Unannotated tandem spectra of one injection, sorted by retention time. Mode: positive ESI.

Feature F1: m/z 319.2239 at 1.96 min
161.966, 8 / 162.973, 100 / 163.976, 8 / 180.985, 21 / 197.976, 8
199.960, 8 / 240.987, 51 / 242.242, 7 / 242.983, 11 / 319.221, 12

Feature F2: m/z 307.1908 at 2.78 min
109.066, 13 / 136.998, 11 / 164.874, 12 / 233.087, 10 / 274.996, 21
276.010, 11 / 305.046, 100 / 305.129, 18 / 305.160, 19 / 305.206, 14

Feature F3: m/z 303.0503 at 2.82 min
225.103, 5 / 273.001, 15 / 274.011, 22 / 275.001, 21 / 275.046, 4
276.005, 20 / 277.011, 4 / 300.784, 5 / 301.127, 5 / 303.049, 100

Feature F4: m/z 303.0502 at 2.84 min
168.064, 4 / 262.982, 3 / 273.002, 25 / 273.042, 3 / 274.008, 20
275.001, 18 / 276.009, 18 / 300.276, 5 / 300.778, 5 / 303.049, 100

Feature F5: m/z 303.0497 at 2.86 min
223.112, 3 / 257.128, 3 / 273.002, 18 / 274.008, 23 / 275.001, 22
276.009, 23 / 277.010, 2 / 291.705, 2 / 301.117, 3 / 303.049, 100

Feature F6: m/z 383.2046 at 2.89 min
223.092, 15 / 279.126, 7 / 307.152, 10 / 337.158, 13 / 338.163, 9
349.191, 8 / 363.176, 9 / 365.193, 9 / 381.188, 57 / 383.203, 100

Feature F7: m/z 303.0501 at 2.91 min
167.056, 3 / 262.966, 4 / 265.136, 3 / 273.000, 22 / 274.008, 20
275.003, 21 / 276.007, 27 / 277.004, 5 / 301.105, 3 / 303.049, 100

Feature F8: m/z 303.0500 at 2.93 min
167.066, 2 / 195.092, 2 / 262.962, 2 / 273.001, 27 / 274.009, 25
275.000, 23 / 276.006, 19 / 277.010, 2 / 301.159, 2 / 303.049, 100

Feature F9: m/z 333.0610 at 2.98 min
233.121, 3 / 257.975, 4 / 288.998, 4 / 290.002, 9 / 292.002, 4
303.012, 11 / 304.017, 7 / 305.009, 16 / 306.021, 4 / 333.060, 100

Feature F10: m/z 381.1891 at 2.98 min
207.098, 17 / 223.062, 26 / 223.092, 26 / 331.184, 18 / 335.149, 17
337.165, 35 / 345.168, 17 / 361.171, 20 / 379.172, 26 / 381.188, 100

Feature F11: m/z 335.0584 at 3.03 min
134.960, 9 / 275.986, 9 / 288.996, 14 / 290.004, 18 / 292.000, 24
303.010, 15 / 305.010, 24 / 306.014, 11 / 333.060, 65 / 335.055, 100

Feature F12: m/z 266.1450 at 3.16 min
109.064, 14 / 161.106, 15 / 169.123, 14 / 194.993, 14 / 199.153, 16
235.823, 14 / 249.145, 19 / 263.124, 17 / 264.130, 100 / 266.143, 93

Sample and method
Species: Cyanobacteria
Instrument: maXis
Preparation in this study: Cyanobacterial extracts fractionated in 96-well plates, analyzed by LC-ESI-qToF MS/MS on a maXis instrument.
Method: LC-ESI-qToF MS/MS, maXis
Title: Cyanobacteria
